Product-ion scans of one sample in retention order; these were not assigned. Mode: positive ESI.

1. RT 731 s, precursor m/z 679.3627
661.490 = 100%; 473.286 = 77%
621.255 = 43%; 619.365 = 37%
413.334 = 30%; 357.243 = 26%
549.394 = 26%; 584.369 = 26%
451.371 = 24%; 193.179 = 19%
535.344 = 18%; 656.126 = 18%
547.581 = 18%; 662.584 = 16%
171.182 = 16%; 157.088 = 14%
544.819 = 13%; 396.159 = 13%

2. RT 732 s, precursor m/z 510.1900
461.049 = 100%; 237.012 = 21%
239.002 = 15%; 238.063 = 8%
459.897 = 5%; 454.110 = 4%

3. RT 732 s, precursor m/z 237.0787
219.145 = 100%; 104.056 = 50%
177.055 = 32%; 81.104 = 25%
123.023 = 23%; 130.991 = 15%
167.172 = 14%; 201.142 = 14%
135.007 = 11%; 208.086 = 8%
192.085 = 6%; 139.043 = 6%
207.174 = 4%; 171.098 = 4%
111.069 = 3%; 209.181 = 3%
164.920 = 3%

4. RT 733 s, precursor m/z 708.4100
691.307 = 100%; 621.303 = 94%
690.120 = 69%; 623.258 = 51%
593.169 = 24%; 664.560 = 22%
672.434 = 20%; 650.777 = 18%
572.050 = 17%; 594.458 = 15%
608.086 = 15%; 395.977 = 13%
546.597 = 13%; 532.803 = 12%
666.289 = 11%; 474.244 = 11%
603.490 = 10%; 397.156 = 10%

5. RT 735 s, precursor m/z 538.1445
104.107 = 100%; 184.073 = 16%
125.001 = 3%; 477.277 = 2%
522.005 = 2%

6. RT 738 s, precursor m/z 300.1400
282.202 = 100%; 283.226 = 79%
244.273 = 50%; 258.194 = 34%
196.081 = 27%; 176.038 = 26%
224.227 = 21%; 114.100 = 21%
211.248 = 20%; 109.094 = 19%
240.036 = 19%; 185.933 = 17%
163.029 = 16%; 158.201 = 15%
179.166 = 13%; 264.260 = 13%
175.183 = 13%; 155.994 = 12%

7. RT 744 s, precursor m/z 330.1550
207.049 = 100%; 186.036 = 33%
268.279 = 28%; 313.094 = 27%
312.290 = 19%; 269.299 = 17%
272.143 = 11%; 251.167 = 9%
295.238 = 8%; 145.119 = 5%
284.168 = 5%; 183.223 = 5%
256.215 = 5%; 187.047 = 5%
245.263 = 5%; 287.226 = 4%
289.194 = 4%; 165.014 = 4%

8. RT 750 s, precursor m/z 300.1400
283.092 = 100%; 264.178 = 45%
282.157 = 25%; 254.001 = 17%
227.100 = 16%; 255.946 = 16%
275.759 = 12%; 252.901 = 10%
122.926 = 9%; 240.196 = 9%
179.143 = 9%; 284.065 = 8%
147.089 = 7%; 239.034 = 7%
265.117 = 7%; 258.190 = 6%
175.955 = 6%; 241.080 = 6%

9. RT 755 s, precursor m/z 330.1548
207.204 = 100%; 186.116 = 30%
313.307 = 28%; 312.313 = 26%
187.022 = 13%; 272.283 = 12%
270.202 = 11%; 295.178 = 7%
256.146 = 6%; 311.260 = 5%
245.034 = 4%; 230.133 = 4%
267.139 = 4%; 123.090 = 4%
188.177 = 4%; 165.123 = 4%
284.289 = 4%; 237.132 = 4%

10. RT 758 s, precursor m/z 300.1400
283.148 = 100%; 282.156 = 97%
214.883 = 35%; 168.092 = 29%
240.256 = 25%; 136.977 = 21%
212.016 = 18%; 265.257 = 18%
227.059 = 11%; 258.143 = 11%
254.091 = 11%; 211.139 = 8%
256.796 = 7%; 106.105 = 7%
281.293 = 7%; 204.856 = 6%
167.130 = 5%; 125.028 = 5%

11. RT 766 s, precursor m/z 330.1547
207.111 = 100%; 268.185 = 34%
186.042 = 21%; 313.100 = 21%
330.159 = 20%; 312.235 = 10%
269.244 = 10%; 258.110 = 9%
145.144 = 8%; 272.154 = 7%
245.042 = 6%; 270.079 = 6%
187.226 = 6%; 254.078 = 5%
270.979 = 5%; 284.183 = 4%
256.103 = 4%; 206.051 = 4%

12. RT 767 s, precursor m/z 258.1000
241.089 = 100%; 240.184 = 48%
199.021 = 12%; 134.894 = 10%
202.044 = 9%; 108.086 = 7%
177.229 = 7%; 223.211 = 6%
201.184 = 6%; 138.066 = 5%
197.052 = 4%; 111.097 = 4%
239.273 = 4%; 95.996 = 4%
212.179 = 4%; 200.008 = 4%
100.117 = 3%; 186.136 = 3%

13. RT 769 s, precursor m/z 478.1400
461.121 = 100%; 460.448 = 50%
349.089 = 25%; 459.476 = 23%
297.260 = 11%; 347.249 = 11%
429.116 = 11%; 405.363 = 9%
418.167 = 9%; 391.365 = 8%
241.108 = 7%; 357.194 = 6%
419.245 = 5%; 417.399 = 4%
358.221 = 4%; 403.362 = 4%
445.435 = 4%; 409.179 = 3%

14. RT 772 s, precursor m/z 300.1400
283.217 = 100%; 240.138 = 58%
292.202 = 47%; 258.957 = 37%
194.861 = 36%; 199.805 = 28%
168.071 = 23%; 242.265 = 23%
258.121 = 23%; 282.119 = 21%
214.984 = 18%; 156.040 = 17%
132.998 = 16%; 256.173 = 13%
114.045 = 12%; 244.233 = 10%
124.062 = 9%; 245.105 = 6%

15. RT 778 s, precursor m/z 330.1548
207.193 = 100%; 313.161 = 23%
186.069 = 19%; 268.276 = 16%
269.275 = 12%; 272.057 = 8%
145.033 = 7%; 257.992 = 7%
255.221 = 7%; 270.322 = 5%
288.997 = 5%; 213.165 = 4%
244.938 = 4%; 295.233 = 4%
206.117 = 4%; 284.335 = 3%
254.104 = 3%; 95.121 = 3%

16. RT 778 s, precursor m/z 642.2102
355.070 = 100%; 237.079 = 49%
281.052 = 28%; 285.010 = 19%
341.020 = 16%; 359.027 = 14%
299.062 = 13%; 223.064 = 13%
266.998 = 9%; 371.102 = 7%
533.449 = 6%; 317.888 = 5%
597.375 = 5%; 403.906 = 5%
173.088 = 4%; 301.976 = 4%
406.238 = 4%; 608.901 = 4%

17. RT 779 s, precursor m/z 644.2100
595.086 = 100%; 357.052 = 43%
373.106 = 41%; 371.095 = 29%
594.405 = 25%; 355.049 = 24%
447.097 = 23%; 609.257 = 21%
372.106 = 17%; 356.077 = 16%
593.292 = 10%; 446.241 = 10%
445.004 = 8%; 223.071 = 8%
225.060 = 7%; 579.170 = 7%
431.146 = 5%; 627.461 = 4%

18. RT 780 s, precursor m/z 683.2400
665.573 = 100%; 609.356 = 38%
625.240 = 35%; 623.421 = 25%
598.035 = 23%; 555.915 = 21%
403.292 = 21%; 493.434 = 18%
664.594 = 18%; 666.742 = 18%
627.383 = 16%; 638.958 = 15%
597.413 = 13%; 438.362 = 13%
193.223 = 12%; 647.955 = 12%
532.707 = 12%; 439.443 = 12%

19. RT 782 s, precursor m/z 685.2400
668.486 = 100%; 667.628 = 49%
570.347 = 28%; 591.164 = 16%
666.855 = 15%; 341.322 = 15%
460.093 = 15%; 602.139 = 12%
627.407 = 12%; 656.320 = 12%
653.411 = 12%; 599.986 = 12%
297.354 = 11%; 495.315 = 10%
652.291 = 9%; 221.104 = 9%
430.166 = 9%; 626.566 = 9%

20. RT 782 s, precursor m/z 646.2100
597.183 = 100%; 373.171 = 45%
357.087 = 41%; 596.459 = 29%
374.046 = 27%; 610.994 = 25%
449.174 = 23%; 375.088 = 21%
359.124 = 20%; 448.311 = 18%
222.986 = 12%; 358.013 = 11%
581.126 = 11%; 447.058 = 10%
356.111 = 10%; 371.120 = 8%
355.058 = 8%; 225.033 = 8%

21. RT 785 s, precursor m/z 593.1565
584.851 = 100%; 355.012 = 97%
575.408 = 56%; 371.037 = 42%
574.576 = 28%; 576.269 = 19%
533.342 = 18%; 458.827 = 16%
508.143 = 12%; 163.065 = 12%
561.344 = 11%; 537.142 = 11%
535.288 = 11%; 450.295 = 11%
557.131 = 10%; 457.123 = 9%
499.209 = 9%; 508.994 = 8%

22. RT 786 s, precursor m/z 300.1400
283.194 = 100%; 282.232 = 61%
245.246 = 34%; 264.285 = 21%
211.240 = 17%; 169.113 = 15%
114.068 = 14%; 226.152 = 13%
162.986 = 12%; 151.195 = 12%
241.006 = 11%; 113.140 = 10%
254.259 = 10%; 240.213 = 10%
205.164 = 8%; 236.964 = 8%
175.090 = 7%; 152.117 = 5%

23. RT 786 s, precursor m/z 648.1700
599.033 = 100%; 630.506 = 100%
629.628 = 67%; 631.497 = 49%
563.136 = 43%; 560.672 = 41%
358.113 = 36%; 377.163 = 35%
585.225 = 35%; 591.595 = 34%
588.405 = 31%; 559.721 = 29%
613.328 = 27%; 375.159 = 27%
592.381 = 25%; 542.171 = 23%
601.469 = 21%; 367.339 = 21%

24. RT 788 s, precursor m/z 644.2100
595.015 = 100%; 357.040 = 34%
373.137 = 29%; 370.957 = 27%
356.188 = 22%; 447.158 = 18%
609.192 = 15%; 355.115 = 15%
445.160 = 12%; 593.559 = 12%
223.104 = 9%; 579.191 = 9%
372.089 = 8%; 225.146 = 7%
209.030 = 6%; 446.037 = 5%
429.195 = 5%; 297.126 = 3%

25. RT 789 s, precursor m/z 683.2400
665.312 = 100%; 598.049 = 66%
639.496 = 49%; 599.110 = 43%
357.168 = 42%; 673.972 = 39%
627.280 = 34%; 620.764 = 34%
477.090 = 32%; 666.494 = 31%
625.217 = 29%; 439.358 = 27%
647.847 = 26%; 371.127 = 26%
623.427 = 24%; 547.389 = 24%
511.675 = 23%; 363.363 = 23%

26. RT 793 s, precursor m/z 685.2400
668.365 = 100%; 667.503 = 59%
430.027 = 26%; 599.924 = 20%
570.466 = 18%; 627.460 = 11%
579.412 = 10%; 625.527 = 10%
656.504 = 9%; 641.414 = 8%
652.497 = 7%; 371.267 = 7%
429.125 = 7%; 616.261 = 7%
666.327 = 6%; 459.440 = 6%
600.938 = 6%; 626.581 = 6%

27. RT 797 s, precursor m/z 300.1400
283.272 = 100%; 265.190 = 44%
240.170 = 37%; 263.948 = 30%
282.308 = 26%; 168.166 = 18%
203.160 = 17%; 198.990 = 15%
214.076 = 11%; 259.174 = 9%
156.839 = 9%; 202.051 = 6%
239.088 = 6%; 223.266 = 6%
177.085 = 5%; 128.142 = 5%
136.003 = 5%; 178.044 = 4%

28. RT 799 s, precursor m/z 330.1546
330.155 = 100%; 186.058 = 16%
145.104 = 10%; 258.098 = 2%
207.124 = 1%; 268.265 = 1%

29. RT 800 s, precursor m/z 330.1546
207.100 = 100%; 313.179 = 31%
185.982 = 27%; 268.248 = 27%
312.152 = 23%; 330.155 = 19%
258.050 = 10%; 269.255 = 9%
272.100 = 9%; 187.063 = 8%
311.285 = 7%; 271.142 = 7%
188.080 = 6%; 270.224 = 5%
254.092 = 5%; 206.205 = 5%
295.015 = 5%; 145.033 = 5%

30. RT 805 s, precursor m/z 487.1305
375.207 = 100%; 371.163 = 47%
431.272 = 42%; 320.854 = 40%
318.855 = 15%; 330.850 = 15%
319.860 = 9%; 123.042 = 9%
109.101 = 8%; 329.241 = 8%
344.131 = 8%; 326.965 = 7%
197.082 = 7%; 148.100 = 7%
154.920 = 7%; 162.151 = 6%
162.040 = 6%

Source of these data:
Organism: Homo sapiens
Acquired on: LTQ Velos ETD
Run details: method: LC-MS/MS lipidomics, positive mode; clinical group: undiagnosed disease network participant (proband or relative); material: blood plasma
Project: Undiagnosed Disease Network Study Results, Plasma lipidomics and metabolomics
